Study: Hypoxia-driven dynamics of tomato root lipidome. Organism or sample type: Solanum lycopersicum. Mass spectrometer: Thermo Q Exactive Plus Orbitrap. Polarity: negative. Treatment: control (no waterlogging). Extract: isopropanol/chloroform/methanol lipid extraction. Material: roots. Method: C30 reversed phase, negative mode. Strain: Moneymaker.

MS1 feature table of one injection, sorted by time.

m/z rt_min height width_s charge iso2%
132.9222 16.08 2.8e6 6 - -
116.9195 16.13 1.1e6 10 - -
117.9350 16.18 7.1e5 2 - -
158.9744 16.24 1.1e7 86 - -
132.9222 16.24 3.2e6 10 - -
116.9195 16.24 1.2e6 8 - -
814.5609 16.25 8.0e5 13 1 13
132.9222 16.38 3.6e6 6 - -
100.9322 16.38 2.2e6 40 - -
116.9195 16.38 1.3e6 12 - -
117.9349 16.40 7.1e5 3 - -
100.9322 16.45 2.2e6 8 - -
132.9222 16.46 3.5e6 12 - -
117.9350 16.46 7.4e5 8 - -
116.9197 16.58 9.2e5 4 - -
768.5554 16.59 8.5e5 11 1 14
100.9322 16.67 2.2e6 10 - -
132.9222 16.68 3.2e6 7 - -
116.9196 16.69 1.1e6 14 - -
116.9195 16.75 1.1e6 5 - -
158.9744 16.76 9.9e6 11 - -
132.9222 16.76 3.0e6 5 - -
158.9744 16.93 1.1e7 10 - -
116.9195 16.95 1.0e6 12 - -
132.9222 16.96 2.9e6 19 - -
134.8934 16.97 7.5e5 15 - -
860.6473 17.07 7.9e5 15 1 17
116.9197 17.14 8.4e5 4 - -
132.9222 17.23 3.4e6 4 - -
158.9744 17.26 1.0e7 59 - -
100.9322 17.26 2.2e6 16 - -
116.9195 17.26 1.2e6 9 1 -
117.9350 17.28 7.3e5 12 - -
116.9195 17.30 1.2e6 8 - -
858.6233 17.44 7.2e5 14 1 16
116.9195 17.53 8.0e5 4 - -
100.9322 17.65 1.9e6 15 - -
116.9195 17.65 1.1e6 14 - -
651.5362 17.69 1.5e6 9 1 13
226.9781 17.69 1.0e6 50 - -
258.9008 17.72 9.2e5 24 - -
116.9196 17.77 7.7e5 2 - -
132.9222 17.84 2.9e6 3 - -
100.9322 17.84 2.1e6 11 - -
100.9322 17.99 1.5e6 2 - -
770.5709 18.03 3.0e6 11 1 12
132.9222 18.07 2.3e6 3 - -
100.9322 18.16 2.1e6 12 - -
116.9197 18.16 1.1e6 2 - -
144.9223 18.20 8.6e6 96 1 3
145.9225 18.20 9.9e5 96 - -
115.9193 18.21 1.1e7 129 - -
132.9222 18.21 3.5e6 9 - -
116.9196 18.21 1.3e6 8 - -
116.9272 18.22 5.9e6 130 - -
212.9104 18.22 1.8e6 151 - -
117.9350 18.22 8.0e5 9 - -
117.9273 18.22 6.9e5 99 - -
132.9222 18.25 3.2e6 11 - -
116.9195 18.31 1.2e6 6 - -
766.5818 18.31 7.5e5 12 1 13
116.9197 18.37 9.2e5 2 - -
132.9222 18.44 3.0e6 10 - -
100.9322 18.44 2.0e6 8 - -
158.9744 18.47 1.0e7 38 - -
842.5921 18.52 1.2e6 15 - -
116.9196 18.55 9.0e5 3 - -
116.9197 18.59 7.6e5 2 - -
132.9222 18.68 3.1e6 8 - -
116.9196 18.77 1.1e6 8 - -
796.5867 18.92 1.7e6 9 1 14
116.9196 19.01 1.2e6 24 - -
132.9222 19.03 3.5e6 14 - -
100.9322 19.03 2.4e6 32 - -
100.9322 19.10 2.2e6 11 - -
117.9350 19.10 7.9e5 33 - -
784.5867 19.15 1.3e6 10 - -
132.9222 19.20 3.0e6 5 - -
750.5869 19.28 2.1e6 10 1 11
682.5995 19.28 2.0e6 9 1 12
796.5770 19.28 1.0e6 10 1 20
888.6787 19.32 1.0e6 16 - -
132.9222 19.33 3.2e6 6 - -
116.9196 19.36 1.3e6 6 - -
158.9744 19.39 1.3e7 44 1 3
100.9322 19.39 2.4e6 7 - -
132.9222 19.41 3.5e6 17 - -
159.9746 19.41 1.5e6 96 1 1
116.9196 19.43 1.2e6 7 - -
100.9322 19.57 2.2e6 6 - -
116.9195 19.57 1.1e6 6 1 -
116.9195 19.62 9.3e5 6 - -
886.6547 19.74 1.4e6 11 1 -
112.9842 19.77 2.8e7 441 1 -
132.9222 19.81 2.1e6 4 - -
100.9322 19.84 1.7e6 8 - -
116.9197 19.86 8.0e5 3 - -
145.9225 19.92 9.4e5 26 - -
115.9193 19.94 1.1e7 26 - -
144.9223 19.94 8.0e6 27 1 -
132.9222 19.94 3.5e6 12 - -
100.9322 19.94 2.3e6 9 - -
212.9104 19.94 1.6e6 26 - -
117.9350 19.94 7.5e5 11 - -
117.9273 19.94 7.0e5 26 1 8
116.9195 19.96 1.2e6 13 1 30
100.9322 20.04 2.0e6 4 - -
810.6017 20.05 9.3e5 9 1 14
100.9322 20.13 2.2e6 10 - -
158.9744 20.14 1.1e7 16 - -
132.9222 20.14 3.3e6 11 - -
116.9195 20.16 1.2e6 8 - -
870.6680 20.21 7.0e5 10 1 17
798.6021 20.30 4.9e6 10 1 13
132.9222 20.41 2.6e6 7 - -
116.9195 20.41 9.2e5 6 - -
696.6153 20.43 1.2e6 8 - -
764.6027 20.45 1.2e6 7 1 13
132.9222 20.48 3.0e6 5 1 -
116.9196 20.49 1.2e6 9 1 14
145.9225 20.52 8.6e5 29 1 -
144.9223 20.53 7.3e6 30 1 1
117.9350 20.53 7.2e5 8 - -
100.9322 20.62 2.0e6 5 - -
116.9195 20.68 9.4e5 6 - -
158.9744 20.69 9.3e6 27 - -
116.9196 20.70 8.8e5 4 - -
100.9322 20.71 1.9e6 7 - -
794.6132 20.71 8.1e5 12 1 13
726.6259 20.72 1.1e6 9 1 11
870.6234 20.72 7.5e5 13 1 -
132.9222 20.76 2.3e6 3 - -
132.9222 21.02 1.8e6 7 - -
158.9745 21.05 7.4e6 9 - -
132.9222 21.10 2.4e6 4 - -
116.9195 21.10 8.1e5 10 - -
100.9322 21.12 1.5e6 11 - -
824.6179 21.17 1.8e6 9 1 14
100.9322 21.19 1.7e6 4 - -
212.9104 21.24 1.7e6 21 - -
158.9744 21.26 1.0e7 19 - -
144.9223 21.26 6.4e6 19 - -
132.9222 21.26 2.9e6 15 - -
100.9322 21.26 2.1e6 7 - -
116.9195 21.26 1.0e6 9 1 28
145.9225 21.26 7.8e5 19 1 -
226.9781 21.28 1.0e6 21 - -
132.9222 21.42 1.4e6 4 - -
812.6179 21.43 3.0e6 9 1 14
132.9222 21.54 2.8e6 7 - -
116.9197 21.54 8.5e5 3 - -
144.9223 21.58 6.4e6 25 1 -
100.9322 21.58 1.9e6 25 - -
132.9222 21.59 2.9e6 18 - -
778.6182 21.59 2.4e6 8 1 13
116.9195 21.59 1.0e6 13 - -
824.6083 21.59 1.0e6 9 1 22
145.9225 21.59 7.5e5 25 - -
117.9350 21.59 7.0e5 6 - -
710.6308 21.60 4.0e6 9 1 13
212.9103 21.79 1.5e6 25 - -
226.9781 21.79 1.2e6 22 1 -
116.9195 21.84 8.6e5 7 - -
914.6860 21.92 1.4e6 9 1 17
100.9322 21.92 7.5e5 3 - -
132.9222 22.06 1.9e6 5 - -
132.9222 22.11 2.4e6 3 - -
132.9222 22.16 2.8e6 3 - -
112.9842 22.17 3.2e7 41 1 -
145.0495 22.17 1.0e6 4 1 -
187.0968 22.17 8.5e5 4 1 -
117.0179 22.17 7.3e5 4 - -
100.9322 22.20 1.9e6 17 - -
117.9350 22.20 7.2e5 7 - -
115.9193 22.23 9.2e6 18 1 6
116.9272 22.23 5.2e6 18 1 5
212.9104 22.23 1.6e6 17 - -
116.9195 22.23 1.1e6 6 - -
145.9225 22.23 7.5e5 18 1 -
144.9223 22.24 6.9e6 17 1 1
116.9195 22.28 8.9e5 4 - -
857.6516 22.39 3.0e6 9 1 17
826.6337 22.50 5.1e6 10 1 15
831.6363 22.50 9.1e5 9 1 18
132.9222 22.65 2.6e6 6 - -
116.9195 22.69 1.0e6 7 - -
132.9222 22.73 3.4e6 9 - -
724.6467 22.73 1.2e6 8 1 13
117.9351 22.74 7.1e5 3 - -
116.9197 22.77 9.9e5 4 - -
117.9350 22.82 8.0e5 7 - -
100.9322 22.87 2.6e6 16 - -
144.9223 22.88 9.3e6 23 1 2
145.9225 22.88 1.1e6 22 1 1
115.9193 22.90 1.2e7 24 1 7
158.9745 22.90 1.1e7 26 1 3
116.9272 22.90 6.7e6 24 - -
132.9222 22.90 4.0e6 12 - -
212.9104 22.90 2.3e6 24 - -
116.9196 22.90 1.4e6 15 1 -
